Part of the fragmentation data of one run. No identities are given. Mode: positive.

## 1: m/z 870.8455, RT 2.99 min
Major (above 25% of base peak) at m/z 870.845.
Minor (below 25%) at m/z 110.071, 227.066, 328.113, 346.124, 457.157, 475.167, 515.211, 604.210, 682.274, 746.795, 747.297, 861.841, 862.342.

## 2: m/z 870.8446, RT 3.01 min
Major (above 25% of base peak) at m/z 870.844.
Minor (below 25%) at m/z 110.071, 227.065, 328.114, 346.124, 457.157, 475.167, 515.209, 604.210, 682.271, 746.797, 747.295, 797.320, 861.839.

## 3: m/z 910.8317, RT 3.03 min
Major (above 25% of base peak) at m/z 861.841, 862.344, 862.846, 910.832.
Minor (below 25%) at m/z 110.071, 227.066, 328.115, 457.158, 586.199, 737.792, 738.290, 852.837, 853.340, 863.347.

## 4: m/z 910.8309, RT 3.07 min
Major (above 25% of base peak) at m/z 861.842, 862.346, 862.846, 910.833.
Minor (below 25%) at m/z 110.071, 227.066, 328.119, 457.156, 515.209, 586.198, 673.270, 737.790, 738.294, 863.349.

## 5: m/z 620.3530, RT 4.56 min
Major (above 25% of base peak) at m/z 477.987, 540.006, 558.016.
Minor (below 25%) at m/z 289.943, 329.956, 331.954, 351.960, 393.972, 413.976, 415.972, 455.988, 457.982, 475.993, 541.012.

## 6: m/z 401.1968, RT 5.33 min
Major (above 25% of base peak) at m/z 181.085.
Minor (below 25%) at m/z 148.049, 151.072, 182.089, 382.200.

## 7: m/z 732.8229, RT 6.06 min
Major (above 25% of base peak) at m/z 447.686, 448.186.
Minor (below 25%) at m/z 305.118, 306.122, 308.134, 312.094, 314.119, 323.133, 348.116, 448.689, 449.178, 456.693, 457.194, 457.690.

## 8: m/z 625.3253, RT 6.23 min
Major (above 25% of base peak) at m/z 622.028, 623.031.
Minor (below 25%) at m/z 477.988, 540.007, 558.016.

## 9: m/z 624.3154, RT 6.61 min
Major (above 25% of base peak) at m/z 622.029.
Minor (below 25%) at m/z 227.070, 312.159, 477.989, 540.005.

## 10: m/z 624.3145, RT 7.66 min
Major (above 25% of base peak) at m/z 622.028.
Minor (below 25%) at m/z 227.068, 312.159, 540.006.

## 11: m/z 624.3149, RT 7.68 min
Major (above 25% of base peak) at m/z 622.029.
Minor (below 25%) at m/z 477.990, 540.006.

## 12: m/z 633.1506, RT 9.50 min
Major (above 25% of base peak) at m/z 633.150.
Minor (below 25%) at m/z 223.062, 224.062, 225.057, 287.003, 300.058, 301.059, 355.067, 356.069, 357.069.

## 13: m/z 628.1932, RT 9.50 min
Major (above 25% of base peak) at m/z 223.064, 299.060, 355.070, 356.068.
Minor (below 25%) at m/z 224.062, 225.044, 266.999, 285.012, 286.009, 300.061, 357.068, 359.026, 371.099, 429.090.

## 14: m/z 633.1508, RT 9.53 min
Major (above 25% of base peak) at m/z 633.149.
Minor (below 25%) at m/z 285.003, 300.063, 301.063, 355.073, 357.064.

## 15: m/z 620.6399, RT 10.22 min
Major (above 25% of base peak) at m/z 455.987, 477.989, 540.004, 558.018.
Minor (below 25%) at m/z 269.936, 284.814, 331.950, 351.961, 393.970, 413.975, 415.972, 457.986, 475.994, 541.011.

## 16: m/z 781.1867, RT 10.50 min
Major (above 25% of base peak) at m/z 781.186.
Minor (below 25%) at m/z 107.964, 184.072, 284.816, 300.061, 301.066, 342.775, 344.772, 355.068, 357.065.

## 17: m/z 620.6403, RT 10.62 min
Major (above 25% of base peak) at m/z 477.988, 540.007, 558.017.
Minor (below 25%) at m/z 284.811, 331.955, 351.961, 393.968, 413.975, 415.974, 455.985, 457.985, 475.994, 478.991, 541.008.

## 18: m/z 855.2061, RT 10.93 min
Major (above 25% of base peak) at m/z 855.210.
Minor (below 25%) at m/z 149.044, 190.903, 225.044, 285.010, 299.065, 300.064, 355.073, 356.070, 357.068, 359.027, 361.030, 430.095, 431.090.

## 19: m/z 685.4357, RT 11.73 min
Major (above 25% of base peak) at m/z 685.438.
Minor (below 25%) at m/z 685.344.

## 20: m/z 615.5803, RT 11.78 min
Major (above 25% of base peak) at m/z 615.580.
Minor (below 25%) at m/z 135.000.

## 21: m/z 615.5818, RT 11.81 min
Major (above 25% of base peak) at m/z 615.580.
Minor (below 25%) at m/z 158.960.

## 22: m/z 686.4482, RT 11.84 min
Major (above 25% of base peak) at m/z 686.450.
Minor (below 25%) at m/z 90.977, 132.989, 158.960, 615.580, 616.588, 671.119, 671.456, 671.783, 683.428.

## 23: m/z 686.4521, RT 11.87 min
Major (above 25% of base peak) at m/z 686.449.
Minor (below 25%) at m/z 670.783, 671.111, 671.452.

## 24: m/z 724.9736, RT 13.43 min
Major (above 25% of base peak) at m/z 701.959, 703.958.
Minor (below 25%) at m/z 525.689, 582.025, 622.023, 681.956, 702.968, 704.960, 711.952, 713.959.

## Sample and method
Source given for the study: food metagenome
Acquired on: maXis
Material: Turkey_light_meat_cooked_NS_as_to_skin_eaten
Method: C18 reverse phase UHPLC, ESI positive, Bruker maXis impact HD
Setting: solid material, frozen
Extract: ethanol-water (19:1)
Food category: food_source_complex
Project: GFOP - Food - Beverage - Data set 1
Repository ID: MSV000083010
